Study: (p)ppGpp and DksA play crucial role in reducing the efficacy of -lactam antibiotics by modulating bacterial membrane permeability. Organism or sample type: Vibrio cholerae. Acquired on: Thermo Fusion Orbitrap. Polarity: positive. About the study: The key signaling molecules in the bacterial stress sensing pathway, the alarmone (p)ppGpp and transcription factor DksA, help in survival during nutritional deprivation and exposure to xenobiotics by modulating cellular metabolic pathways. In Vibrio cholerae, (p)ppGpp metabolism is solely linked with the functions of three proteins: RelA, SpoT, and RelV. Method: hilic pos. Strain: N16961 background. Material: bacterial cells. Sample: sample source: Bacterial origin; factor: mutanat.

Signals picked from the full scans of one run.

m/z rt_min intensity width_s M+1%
536.603 12.26 5.7e3 53 -
166.052 12.32 5.1e3 51 -
250.808 12.41 1.8e4 507 -
306.740 12.44 5.6e3 85 -
176.093 12.47 6.2e3 44 -
544.656 12.47 6.0e3 75 -
252.863 12.47 5.7e3 107 -
332.162 12.47 5.1e3 41 -
175.133 12.50 1.3e4 43 -
392.658 12.50 6.6e3 442 -
86.097 12.53 5.5e3 154 -
312.762 12.53 5.4e3 57 -
252.805 12.59 8.5e3 506 -
434.747 12.62 6.8e3 105 -
165.051 12.70 2.9e4 690 -
294.291 12.70 5.2e3 68 -
141.091 12.79 5.1e3 18 -
264.253 12.82 1.7e4 367 -
142.086 12.88 5.2e3 18 -
250.865 12.91 1.1e4 637 -
416.215 12.91 5.1e3 41 -
204.226 12.94 7.0e3 433 -
355.012 12.97 5.5e3 66 -
181.028 13.00 5.3e4 582 7
558.585 13.03 5.6e3 85 -
129.102 13.03 5.5e3 179 -
136.105 13.09 1.1e4 749 -
191.128 13.09 5.4e3 25 -
183.102 13.12 5.2e3 25 -
546.653 13.15 6.1e3 204 -
188.128 13.15 5.7e3 7 -
482.655 13.15 5.7e3 94 -
356.772 13.18 5.2e3 32 -
263.249 13.21 9.4e3 16 -
380.707 13.21 5.6e3 80 -
538.163 13.21 5.3e3 45 -
306.264 13.24 6.4e3 546 -
203.081 13.30 3.0e4 7 -
203.086 13.30 1.7e4 100 -
314.788 13.30 1.2e4 325 -
222.112 13.33 7.1e3 50 -
284.779 13.33 6.4e3 126 -
145.097 13.33 5.4e3 18 -
203.223 13.36 4.4e4 435 -
350.896 13.39 5.5e3 30 -
104.079 13.45 5.8e3 176 -
188.128 13.45 5.2e3 369 -
195.123 13.51 9.7e3 14 -
199.039 13.53 1.4e4 488 -
274.246 13.53 6.6e3 103 -
282.840 13.62 5.4e3 32 -
175.133 13.65 1.1e4 59 -
684.203 13.65 6.7e3 160 -
414.618 13.65 6.4e3 46 -
289.141 13.65 6.3e3 254 -
263.249 13.68 8.3e3 23 -
118.094 13.68 7.7e3 277 -
176.093 13.68 5.3e3 34 -
145.134 13.68 5.1e3 52 -
199.192 13.74 5.4e3 177 -
195.123 13.80 9.6e3 18 -
424.697 13.80 7.0e3 389 -
183.102 13.98 5.3e3 58 -
334.865 13.98 5.2e3 57 -
164.136 14.04 7.9e3 394 -
421.322 14.18 5.7e3 181 -
122.089 14.24 6.9e3 119 -
584.609 14.33 5.7e3 58 -
200.184 14.36 5.1e3 82 -
213.847 14.42 5.3e3 69 -
229.143 14.42 5.2e3 35 -
196.952 14.48 1.4e4 500 -
195.123 14.48 9.2e3 16 -
270.885 14.48 7.1e3 444 -
276.253 14.51 7.5e3 39 -
268.104 14.54 7.2e3 449 -
176.093 14.57 5.2e3 23 -
434.747 14.57 5.2e3 73 -
320.316 14.57 5.1e3 37 -
293.288 14.63 5.0e4 775 10
195.123 14.63 9.6e3 18 -
214.850 14.63 5.5e3 101 -
610.633 14.63 5.2e3 34 -
174.160 14.66 6.7e3 142 -
174.113 14.66 5.1e3 32 -
104.079 14.69 5.9e3 151 -
211.169 14.69 5.4e3 107 -
263.249 14.72 8.6e3 67 -
167.048 14.72 6.0e3 277 -
296.928 14.78 5.3e3 28 -
195.123 14.86 9.7e3 14 -
142.035 14.89 1.4e4 396 -
263.249 14.89 7.4e3 12 -
466.148 14.92 5.4e3 12 -
510.677 14.95 5.1e3 21 -
286.776 14.98 5.2e3 106 -
175.133 15.01 1.4e4 121 -
107.070 15.04 2.0e4 734 -
131.082 15.04 1.7e4 752 -
144.066 15.04 5.9e3 113 -
